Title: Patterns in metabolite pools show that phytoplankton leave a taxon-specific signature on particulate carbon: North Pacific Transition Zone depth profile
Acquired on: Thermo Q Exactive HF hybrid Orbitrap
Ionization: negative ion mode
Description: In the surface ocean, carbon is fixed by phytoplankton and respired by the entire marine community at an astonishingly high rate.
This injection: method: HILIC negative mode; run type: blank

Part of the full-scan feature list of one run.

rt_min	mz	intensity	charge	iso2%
14.67	140.976	1.7e6	-	-
14.67	60.983	1.3e6	-	-
14.67	390.863	1.2e6	-	-
14.67	114.935	1.2e6	-	-
14.67	95.983	1.1e6	-	-
14.69	294.891	8.7e5	-	-
14.69	60.870	7.8e5	-	-
14.70	97.205	1.3e6	-	-
14.70	61.115	8.3e5	-	-
14.70	84.008	6.3e5	-	-
14.70	314.877	6.1e5	-	-
14.70	407.889	5.8e5	-	-
14.72	176.916	2.6e6	-	-
14.72	97.009	1.1e6	-	-
14.72	61.017	8.4e5	-	-
14.72	95.951	6.1e5	-	-
14.72	198.919	6.0e5	-	-
14.73	60.967	9.3e5	-	-
14.80	96.714	1.3e6	-	-
14.80	60.870	8.2e5	-	-
14.80	96.870	5.5e5	-	-
14.83	330.842	8.3e5	-	-
14.92	106.040	3.7e6	-	-
14.92	60.983	1.3e6	-	-
14.92	107.035	1.1e6	-	-
14.92	109.040	1.1e6	-	-
14.98	125.899	7.6e5	-	-
15.02	60.992	7.7e8	-	-
15.03	96.714	7.5e5	-	-
15.05	60.870	8.8e5	-	-
15.09	116.934	5.7e5	-	-
15.11	61.995	1.1e7	-	-
15.14	60.983	1.1e6	-	-
15.15	61.001	1.3e6	-	-
15.17	106.040	1.2e6	-	-
15.20	88.987	2.7e6	-	-
15.20	118.941	7.0e5	-	-
15.25	60.983	1.0e6	-	-
15.35	61.017	6.7e5	-	-
15.38	60.967	9.1e5	-	-
15.43	60.983	1.1e6	-	-
15.43	107.035	9.5e5	-	-
15.43	132.056	7.2e5	-	-
15.61	337.907	9.4e5	-	-
15.61	125.899	4.8e5	-	-
15.68	61.002	7.3e5	-	-
15.71	106.040	3.5e6	-	-
15.71	107.035	1.3e6	-	-
15.71	61.017	5.2e5	-	-
15.72	60.967	7.2e5	-	-
15.74	60.983	1.4e6	-	-
15.78	106.040	2.5e6	-	-
15.78	107.035	1.0e6	-	-
15.78	132.056	5.5e5	-	-
15.88	60.983	1.0e6	-	-
15.89	83.024	1.1e6	-	-
15.89	109.040	8.7e5	-	-
15.89	145.051	6.0e5	-	-
15.91	115.076	5.9e5	-	-
15.94	336.859	5.1e5	-	-
16.02	60.870	7.2e5	-	-
16.07	114.935	9.2e5	-	-
16.10	60.983	1.2e6	-	-
16.17	106.040	3.5e6	-	-
16.17	107.035	1.1e6	-	-
16.17	132.056	6.2e5	-	-
16.19	60.983	1.2e6	-	-
16.21	191.019	5.5e5	-	-
16.30	114.935	8.6e5	-	-
16.33	132.056	5.7e5	-	-
16.42	60.983	1.1e6	-	-
16.42	107.035	9.7e5	-	-
16.45	140.982	7.4e5	-	-
16.47	98.966	9.2e5	-	-
16.53	118.941	7.6e5	-	-
16.53	60.870	6.1e5	-	-
16.56	60.967	6.9e5	-	-
16.63	60.870	7.1e5	-	-
16.66	114.935	9.5e5	-	-
16.67	60.008	2.4e6	-	-
16.70	60.983	1.2e6	-	-
16.72	61.002	5.5e5	-	-
16.74	116.928	1.2e6	-	-
16.74	60.967	8.1e5	-	-
16.77	118.941	8.1e5	-	-
16.81	96.969	2.2e6	-	-
16.81	98.966	8.8e5	-	-
16.88	114.935	9.4e5	-	-
16.91	60.870	8.2e5	-	-
16.99	106.040	3.8e6	-	-
16.99	107.035	1.2e6	-	-
16.99	132.056	6.8e5	-	-
17.00	60.983	1.1e6	-	-
17.00	109.040	8.6e5	-	-
17.00	83.024	7.1e5	-	-
17.00	61.017	6.5e5	-	-
17.00	145.051	5.5e5	-	-
17.02	60.870	8.3e5	-	-
17.06	60.983	9.7e5	-	-
17.08	107.035	1.1e6	-	-
17.08	132.056	6.5e5	-	-
17.13	60.983	1.1e6	-	-
17.17	114.935	9.7e5	-	-
17.23	61.001	1.2e6	-	-
17.33	60.983	1.2e6	-	-
17.34	60.008	2.5e6	-	-
17.49	116.928	2.0e6	-	-
17.53	107.035	1.0e6	-	-
17.53	60.967	9.5e5	-	-
17.53	61.017	5.7e5	-	-
17.53	136.051	4.9e5	-	-
17.60	96.959	1.7e7	-	-
17.60	116.928	1.8e6	-	-
17.60	98.955	7.9e5	-	-
17.60	216.909	6.5e5	-	-
17.60	60.870	6.1e5	-	-
17.61	209.009	1.3e6	-	-
17.66	106.040	4.7e6	-	-
17.66	107.035	1.7e6	-	-
17.66	109.040	1.2e6	-	-
17.66	132.056	9.7e5	-	-
17.66	145.051	7.4e5	-	-
17.66	91.029	6.2e5	-	-
17.68	83.024	8.5e5	-	-
17.69	135.944	8.0e5	-	-
17.75	166.054	1.3e6	-	-
17.77	83.024	1.3e6	-	-
17.77	68.013	6.3e5	-	-
17.77	136.051	5.5e5	-	-
17.82	60.983	1.3e6	-	-
17.82	60.870	8.5e5	-	-
17.90	61.001	1.3e6	-	-
18.05	60.983	1.2e6	-	-
18.07	114.935	9.6e5	-	-
18.18	173.104	5.7e5	-	-
18.19	83.024	9.7e5	-	-
18.21	60.870	7.9e5	-	-
18.29	61.017	6.8e5	-	-
18.30	106.040	4.1e6	1	-
18.30	107.035	1.3e6	-	-
18.30	109.040	1.3e6	-	-
18.30	91.029	7.6e5	-	-
18.30	132.056	6.7e5	-	-
18.34	60.870	8.2e5	-	-
18.40	60.983	1.2e6	-	-
18.48	83.024	8.3e5	-	-
18.51	96.959	1.8e6	-	-
18.53	114.935	1.0e6	-	-
18.53	60.967	9.9e5	-	-
18.53	60.870	7.6e5	-	-
18.54	116.934	5.2e5	-	-
18.56	61.002	6.9e5	-	-
18.57	83.024	8.5e5	-	-
18.75	107.035	1.6e6	-	-
18.75	91.029	6.2e5	-	-
18.75	145.051	6.1e5	-	-
18.76	83.024	9.6e5	-	-
18.81	60.870	6.8e5	-	-
18.87	61.002	8.6e5	-	-
18.89	60.870	8.6e5	-	-
18.90	82.029	5.0e5	-	-
18.92	60.983	1.2e6	-	-
18.95	145.051	8.8e5	-	-
18.95	91.029	6.8e5	-	-
18.95	148.051	5.1e5	-	-
19.00	109.040	1.2e6	-	-
19.03	90.970	1.4e6	-	-
19.09	106.040	3.1e6	-	-
19.09	132.056	7.7e5	-	-
19.09	145.051	5.7e5	-	-
19.11	60.870	6.9e5	-	-
19.14	156.942	6.6e5	-	-
19.15	60.983	9.2e5	-	-
19.18	96.959	2.3e6	-	-
19.34	238.892	8.5e5	-	-
19.37	60.983	1.0e6	-	-
19.49	60.870	7.4e5	-	-
19.49	105.935	6.2e5	-	-
19.53	114.935	9.1e5	-	-
19.60	60.983	1.3e6	-	-
19.62	90.970	1.4e6	-	-
19.62	115.076	6.0e5	-	-
19.64	60.981	5.7e5	-	-
19.65	61.002	8.9e5	-	-
19.65	60.870	6.4e5	-	-
19.67	145.051	7.7e5	-	-
19.67	92.024	4.9e5	-	-
19.79	109.040	1.1e6	-	-
19.89	106.040	4.3e6	-	-
19.89	107.035	1.9e6	-	-
19.89	132.056	8.9e5	-	-
19.89	91.029	8.1e5	-	-
19.89	145.051	5.7e5	-	-
19.90	109.040	1.5e6	-	-
19.90	83.024	1.2e6	-	-
19.90	148.051	5.2e5	-	-
19.98	60.870	5.4e5	-	-
20.01	68.013	5.1e5	-	-
20.03	60.870	7.0e5	-	-
20.14	60.967	8.8e5	-	-
